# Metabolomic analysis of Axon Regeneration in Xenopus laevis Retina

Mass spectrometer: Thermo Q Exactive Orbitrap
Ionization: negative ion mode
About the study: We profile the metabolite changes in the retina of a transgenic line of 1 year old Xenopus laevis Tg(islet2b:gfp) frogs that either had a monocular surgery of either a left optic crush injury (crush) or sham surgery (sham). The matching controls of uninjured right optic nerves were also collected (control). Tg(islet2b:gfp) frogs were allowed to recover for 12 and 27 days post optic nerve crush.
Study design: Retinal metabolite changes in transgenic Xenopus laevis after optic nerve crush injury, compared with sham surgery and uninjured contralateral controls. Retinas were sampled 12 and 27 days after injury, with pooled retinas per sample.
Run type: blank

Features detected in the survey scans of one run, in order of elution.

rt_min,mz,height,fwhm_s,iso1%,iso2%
8.50,228.9025,1.6e3,43,-,-
8.50,145.9407,1.5e3,6,-,-
8.50,154.9272,1.5e3,11,-,-
8.50,114.9886,1.5e3,12,-,-
8.50,168.8746,1.4e3,28,-,-
8.50,332.9219,1.4e3,6,-,-
8.50,197.9625,1.3e3,28,-,-
8.50,249.9417,1.3e3,25,-,-
8.50,238.8580,1.2e3,6,-,-
8.50,230.8996,1.1e3,22,-,-
8.50,68.9944,1.0e3,14,-,-
8.50,172.8294,1.0e3,25,-,-
8.50,394.8907,9.1e2,6,-,-
8.50,294.9534,8.4e2,14,-,-
8.50,186.1029,8.4e2,14,-,-
8.50,130.9563,8.0e2,6,-,-
8.50,260.9162,7.8e2,37,-,-
8.50,249.8870,7.6e2,26,-,-
8.50,135.9118,7.3e2,12,-,-
8.50,232.9144,6.9e2,15,-,-
8.50,520.9101,6.7e2,11,-,-
8.57,298.9430,7.2e2,35,-,-
8.60,87.7113,5.3e2,14,-,-
8.62,104.9525,3.4e3,5,-,-
8.62,137.0080,2.6e3,13,-,-
8.62,91.8758,5.7e2,83,-,-
8.65,82.9706,1.3e4,5,-,-
8.65,102.9555,1.3e4,5,-,-
8.65,82.9528,6.6e3,6,-,-
8.65,170.9433,5.7e3,17,-,-
8.65,128.9584,5.2e3,9,-,-
8.65,92.9267,3.7e3,6,-,-
8.65,113.9877,2.9e3,37,-,-
8.65,107.9926,2.5e3,5,-,-
8.65,142.9740,2.4e3,31,-,-
8.65,158.9901,2.4e3,33,-,-
8.65,84.9498,2.3e3,6,-,-
8.65,94.9238,2.2e3,8,-,-
8.65,96.9588,2.1e3,9,-,-
8.65,262.9759,1.9e3,14,-,-
8.65,96.9683,1.5e3,6,-,-
8.65,160.9145,1.3e3,8,-,-
8.65,88.0027,8.5e2,11,-,-
8.65,240.8550,5.3e2,13,-,-
8.68,94.9892,1.7e3,13,-,-
8.68,197.8073,1.6e3,27,-,-
8.68,195.8102,1.5e3,20,-,-
8.68,325.9064,7.4e2,14,-,-
8.68,325.1842,6.1e2,28,-,-
8.71,789.4319,7.2e2,20,-,-
8.73,134.8638,1.6e4,9,-,-
8.73,189.9308,6.7e3,17,-,-
8.73,384.9354,2.1e3,19,-,-
8.73,119.9458,1.6e3,17,-,-
8.73,157.8713,8.1e2,13,-,-
8.73,256.0494,7.9e2,13,-,-
8.73,466.9382,6.9e2,37,-,-
8.73,118.9295,6.7e2,13,-,-
8.73,214.1344,5.7e2,16,-,-
8.76,75.0074,6.8e2,22,-,-
8.81,134.8640,1.6e4,8,-,-
8.81,170.8699,1.5e4,19,-,-
8.81,158.8457,8.8e3,16,-,-
8.81,127.0001,6.2e3,16,-,-
8.81,129.9746,3.9e3,17,-,-
8.81,173.0905,3.0e3,20,-,-
8.81,136.8608,2.9e3,11,-,-
8.81,184.8857,2.5e3,13,-,-
8.81,186.8828,2.2e3,5,-,-
8.81,94.9238,2.1e3,14,-,-
8.81,207.8361,1.7e3,33,-,-
8.81,421.2266,1.6e3,19,-,-
8.81,181.8990,1.2e3,14,-,-
8.81,130.9561,1.0e3,9,-,-
8.81,160.8385,9.1e2,13,-,-
8.81,87.7164,8.4e2,8,-,-
8.81,186.1029,7.7e2,17,-,-
8.81,231.9314,7.6e2,13,-,-
8.81,112.9823,7.6e2,13,-,-
8.81,296.8902,7.4e2,17,-,-
8.81,194.9236,7.3e2,14,-,-
8.81,150.8856,6.8e2,13,-,-
8.81,191.9299,6.5e2,13,-,-
8.81,196.9117,5.7e2,14,-,-
8.83,158.9776,7.0e3,9,-,-
8.83,204.9435,5.6e3,6,-,-
8.83,174.9552,5.0e3,17,-,-
8.83,235.0833,3.0e3,17,-,-
8.83,194.9880,2.5e3,8,-,-
8.83,192.9282,1.5e3,27,-,-
8.83,188.9323,1.4e3,13,-,-
8.83,170.8323,1.2e3,17,-,-
8.83,206.9439,1.1e3,8,-,-
8.83,168.8353,1.0e3,30,-,-
8.83,144.9907,9.1e2,22,-,-
8.83,271.9347,8.3e2,11,-,-
8.83,178.9765,7.2e2,33,-,-
8.83,142.8955,5.6e2,17,-,-
8.89,87.7163,6.5e2,27,-,-
8.99,87.7145,7.6e2,53,-,-
